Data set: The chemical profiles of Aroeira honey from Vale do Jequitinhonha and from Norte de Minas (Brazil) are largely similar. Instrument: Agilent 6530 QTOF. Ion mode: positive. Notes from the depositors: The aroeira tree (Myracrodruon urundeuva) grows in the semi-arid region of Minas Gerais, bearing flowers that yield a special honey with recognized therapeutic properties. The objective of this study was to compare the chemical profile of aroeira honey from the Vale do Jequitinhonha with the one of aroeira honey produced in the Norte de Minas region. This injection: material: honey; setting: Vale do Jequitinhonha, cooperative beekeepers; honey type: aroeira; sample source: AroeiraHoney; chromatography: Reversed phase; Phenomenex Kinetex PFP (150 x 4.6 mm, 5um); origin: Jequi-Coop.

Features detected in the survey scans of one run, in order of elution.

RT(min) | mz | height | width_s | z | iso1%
8.68 | 390.182 | 1.3e3 | 9 | - | -
8.68 | 287.104 | 1.2e3 | 5 | - | -
8.69 | 329.173 | 1.2e3 | 57 | - | -
8.69 | 304.125 | 9.7e2 | 4 | - | -
8.70 | 229.066 | 1.4e3 | 5 | - | -
8.70 | 122.051 | 1.0e3 | 5 | - | -
8.71 | 256.106 | 1.2e3 | 3 | - | -
8.71 | 127.040 | 1.0e3 | 9 | - | -
8.72 | 124.041 | 1.0e3 | 8 | - | -
8.72 | 166.085 | 1.0e3 | 4 | - | -
8.72 | 281.051 | 9.4e2 | 3 | - | -
8.73 | 158.061 | 2.6e3 | 4 | - | -
8.73 | 211.087 | 2.0e3 | 5 | - | -
8.73 | 271.107 | 1.6e3 | 5 | 1 | 27
8.73 | 198.077 | 9.6e2 | 4 | - | -
8.74 | 373.179 | 1.2e3 | 6 | - | -
8.74 | 265.024 | 1.2e3 | 6 | - | -
8.74 | 186.149 | 1.1e3 | 17 | - | -
8.74 | 329.169 | 1.0e3 | 3 | - | -
8.74 | 345.046 | 1.0e3 | 7 | - | -
8.75 | 382.148 | 1.2e3 | 16 | - | -
8.75 | 201.123 | 1.1e3 | 5 | - | -
8.76 | 140.956 | 1.2e3 | 7 | - | -
8.76 | 376.104 | 8.8e2 | 4 | - | -
8.77 | 297.238 | 1.6e3 | 9 | - | -
8.77 | 309.124 | 1.1e3 | 6 | - | -
8.77 | 229.070 | 1.0e3 | 12 | - | -
8.77 | 134.943 | 9.7e2 | 11 | - | -
8.77 | 155.154 | 2.8e3 | 13 | - | -
8.77 | 499.143 | 2.4e3 | 4 | - | -
8.77 | 263.138 | 1.5e3 | 8 | - | -
8.79 | 266.129 | 2.7e3 | 4 | 1 | 25
8.79 | 129.102 | 1.2e3 | 9 | - | -
8.79 | 284.070 | 1.1e3 | 6 | - | -
8.80 | 554.968 | 2.5e3 | 4 | 1 | 40
8.80 | 111.045 | 9.7e2 | 20 | - | -
8.81 | 283.064 | 2.4e3 | 7 | - | -
8.81 | 259.112 | 1.6e3 | 3 | - | -
8.81 | 552.971 | 1.5e3 | 5 | - | -
8.81 | 151.111 | 1.3e3 | 6 | - | -
8.82 | 169.124 | 1.2e3 | 4 | - | -
8.82 | 376.196 | 1.1e3 | 4 | - | -
8.83 | 347.084 | 1.2e3 | 29 | - | -
8.83 | 149.057 | 1.6e3 | 10 | - | -
8.83 | 126.968 | 1.1e3 | 25 | - | -
8.83 | 123.115 | 8.7e2 | 4 | - | -
8.84 | 211.146 | 1.2e3 | 6 | - | -
8.84 | 170.995 | 1.1e3 | 8 | - | -
8.84 | 399.128 | 9.9e2 | 13 | - | -
8.84 | 279.066 | 9.5e2 | 4 | - | -
8.85 | 425.149 | 2.9e3 | 3 | - | -
8.85 | 244.942 | 2.0e3 | 51 | - | -
8.85 | 223.000 | 1.6e3 | 4 | - | -
8.85 | 129.104 | 1.2e3 | 6 | - | -
8.85 | 119.050 | 1.0e3 | 6 | - | -
8.85 | 219.113 | 9.9e2 | 5 | - | -
8.86 | 300.978 | 2.9e3 | 5 | - | -
8.86 | 238.979 | 2.6e3 | 8 | - | -
8.86 | 159.042 | 2.3e3 | 5 | - | -
8.86 | 205.034 | 1.9e3 | 5 | - | -
8.86 | 414.272 | 1.7e3 | 8 | - | -
8.86 | 244.940 | 1.5e3 | 4 | - | -
8.86 | 210.984 | 1.1e3 | 8 | - | -
8.86 | 501.049 | 1.1e3 | 2 | - | -
8.86 | 285.000 | 1.0e3 | 4 | - | -
8.86 | 240.975 | 9.8e2 | 6 | - | -
8.86 | 111.091 | 9.6e2 | 10 | - | -
8.86 | 290.161 | 8.9e2 | 7 | - | -
8.87 | 208.990 | 2.8e3 | 5 | - | -
8.87 | 393.297 | 2.4e3 | 7 | 1 | 37
8.87 | 425.053 | 2.0e3 | 5 | - | -
8.87 | 105.034 | 2.0e3 | 7 | - | -
8.87 | 403.070 | 1.9e3 | 4 | - | -
8.87 | 223.002 | 1.9e3 | 6 | - | -
8.87 | 254.952 | 1.6e3 | 6 | - | -
8.87 | 253.029 | 1.5e3 | 4 | - | -
8.87 | 147.984 | 1.3e3 | 7 | - | -
8.87 | 317.114 | 1.2e3 | 4 | - | -
8.87 | 345.044 | 1.2e3 | 10 | - | -
8.87 | 267.062 | 9.5e2 | 5 | - | -
8.88 | 135.044 | 2.4e3 | 8 | - | -
8.88 | 118.980 | 2.2e3 | 6 | - | -
8.88 | 567.119 | 1.6e3 | 3 | - | -
8.88 | 369.084 | 1.6e3 | 3 | - | -
8.88 | 607.111 | 1.5e3 | 3 | - | -
8.88 | 225.035 | 1.4e3 | 6 | - | -
8.88 | 207.032 | 1.2e3 | 19 | - | -
8.88 | 136.050 | 1.2e3 | 6 | - | -
8.88 | 441.299 | 1.0e3 | 10 | - | -
8.88 | 363.112 | 9.7e2 | 10 | - | -
8.88 | 449.074 | 9.5e2 | 3 | - | -
8.88 | 303.012 | 9.2e2 | 7 | - | -
8.88 | 499.145 | 2.9e3 | 4 | - | -
8.88 | 254.950 | 2.5e3 | 5 | - | -
8.88 | 264.980 | 2.2e3 | 6 | - | -
8.88 | 373.182 | 2.0e3 | 5 | - | -
8.88 | 414.267 | 1.9e3 | 6 | - | -
8.88 | 329.173 | 1.8e3 | 10 | - | -
8.88 | 315.156 | 1.6e3 | 19 | - | -
8.88 | 365.105 | 1.5e3 | 9 | - | -
8.88 | 241.100 | 1.2e3 | 4 | - | -
8.88 | 217.106 | 1.2e3 | 19 | - | -
8.88 | 321.095 | 1.1e3 | 5 | - | -
8.88 | 629.094 | 9.5e2 | 3 | - | -
8.89 | 107.049 | 1.2e3 | 6 | - | -
8.89 | 243.940 | 1.1e3 | 22 | - | -
8.89 | 222.016 | 1.0e3 | 5 | - | -
8.89 | 311.140 | 9.0e2 | 3 | - | -
8.90 | 175.123 | 1.6e3 | 3 | - | -
8.90 | 105.045 | 1.3e3 | 8 | - | -
8.90 | 143.073 | 1.3e3 | 4 | - | -
8.90 | 285.125 | 1.3e3 | 6 | - | -
8.90 | 189.038 | 1.1e3 | 5 | - | -
8.90 | 333.151 | 1.1e3 | 5 | - | -
8.90 | 124.992 | 9.3e2 | 8 | - | -
8.91 | 205.029 | 1.6e3 | 3 | - | -
8.91 | 117.063 | 1.4e3 | 5 | - | -
8.91 | 115.055 | 1.0e3 | 4 | - | -
8.91 | 179.070 | 9.4e2 | 14 | - | -
8.91 | 281.100 | 8.8e2 | 4 | - | -
8.93 | 130.066 | 2.5e3 | 6 | - | -
8.93 | 103.055 | 1.0e3 | 3 | - | -
8.93 | 233.133 | 1.0e3 | 5 | - | -
8.93 | 140.953 | 9.9e2 | 9 | - | -
8.93 | 156.078 | 9.3e2 | 5 | - | -
8.94 | 293.100 | 3.3e3 | 4 | - | -
8.94 | 267.120 | 1.6e3 | 5 | - | -
8.94 | 309.124 | 9.6e2 | 11 | - | -
8.95 | 327.202 | 3.4e3 | 4 | - | -
8.95 | 299.104 | 3.1e3 | 4 | - | -
8.95 | 133.064 | 2.6e3 | 3 | - | -
8.95 | 365.160 | 1.4e3 | 4 | - | -
8.95 | 108.055 | 1.2e3 | 2 | - | -
8.95 | 140.999 | 8.8e2 | 6 | - | -
8.96 | 151.074 | 2.1e3 | 4 | - | -
8.96 | 134.893 | 1.2e3 | 19 | - | -
8.97 | 151.077 | 1.7e3 | 4 | - | -
8.97 | 123.081 | 1.4e3 | 7 | - | -
8.97 | 344.227 | 1.2e3 | 3 | - | -
8.97 | 129.101 | 9.8e2 | 4 | - | -
8.98 | 128.050 | 1.6e3 | 4 | - | -
8.98 | 265.024 | 1.1e3 | 10 | - | -
8.99 | 117.058 | 2.4e3 | 8 | - | -
8.99 | 384.155 | 1.9e3 | 4 | - | -
8.99 | 118.065 | 2.4e3 | 5 | - | -
8.99 | 130.191 | 1.8e3 | 6 | - | -
8.99 | 351.134 | 1.6e3 | 5 | - | -
8.99 | 257.126 | 1.3e3 | 3 | - | -
8.99 | 287.108 | 1.2e3 | 11 | - | -
8.99 | 325.074 | 9.4e2 | 5 | - | -
8.99 | 255.092 | 9.3e2 | 6 | - | -
9.00 | 245.137 | 2.8e3 | 13 | - | -
9.00 | 195.158 | 2.2e3 | 4 | - | -
9.00 | 107.086 | 2.0e3 | 5 | - | -
9.00 | 261.123 | 1.3e3 | 4 | - | -
9.00 | 216.978 | 9.4e2 | 16 | - | -
9.01 | 153.128 | 2.5e3 | 5 | - | -
9.01 | 263.075 | 1.3e3 | 3 | - | -
9.01 | 223.062 | 1.3e3 | 4 | - | -
9.01 | 122.968 | 1.1e3 | 10 | - | -
9.01 | 161.098 | 1.0e3 | 4 | - | -
9.01 | 261.042 | 1.0e3 | 2 | - | -
9.02 | 303.106 | 3.0e3 | 4 | - | -
9.02 | 239.126 | 1.9e3 | 4 | - | -
9.02 | 234.148 | 1.3e3 | 8 | - | -
9.02 | 140.958 | 1.2e3 | 6 | - | -
9.02 | 218.118 | 1.2e3 | 5 | - | -
9.02 | 303.145 | 1.2e3 | 4 | - | -
9.03 | 347.125 | 1.7e3 | 12 | - | -
9.03 | 149.061 | 1.5e3 | 4 | - | -
9.03 | 271.085 | 1.1e3 | 3 | - | -
9.04 | 133.101 | 8.8e2 | 15 | - | -
9.05 | 263.139 | 1.8e3 | 4 | - | -
9.05 | 111.045 | 1.2e3 | 7 | - | -
9.05 | 199.030 | 8.9e2 | 7 | - | -
9.06 | 299.103 | 2.0e3 | 5 | - | -
9.06 | 334.148 | 1.3e3 | 5 | - | -
9.07 | 261.128 | 1.6e3 | 11 | - | -
9.07 | 105.034 | 1.2e3 | 24 | - | -
9.07 | 121.100 | 9.4e2 | 7 | - | -
9.08 | 284.105 | 1.2e3 | 2 | - | -
9.09 | 305.158 | 1.4e3 | 19 | - | -
9.10 | 285.122 | 1.4e3 | 3 | - | -
9.10 | 265.027 | 1.2e3 | 13 | - | -
9.10 | 194.120 | 1.1e3 | 10 | - | -
9.10 | 446.798 | 9.7e2 | 6 | - | -
9.10 | 204.889 | 9.1e2 | 5 | - | -
9.10 | 275.147 | 3.0e3 | 5 | - | -
9.10 | 276.155 | 1.2e3 | 5 | - | -
9.10 | 382.149 | 1.1e3 | 15 | - | -
9.10 | 141.002 | 1.1e3 | 3 | - | -
9.10 | 372.156 | 9.7e2 | 5 | - | -
9.10 | 167.105 | 9.1e2 | 4 | - | -
9.11 | 128.952 | 2.3e3 | 19 | - | -
9.11 | 267.121 | 1.1e3 | 5 | - | -
9.11 | 267.067 | 9.6e2 | 4 | - | -
9.11 | 175.920 | 9.1e2 | 20 | - | -
9.11 | 351.095 | 8.8e2 | 9 | - | -
9.12 | 121.029 | 2.5e3 | 65 | - | -
9.12 | 188.070 | 1.0e3 | 4 | - | -
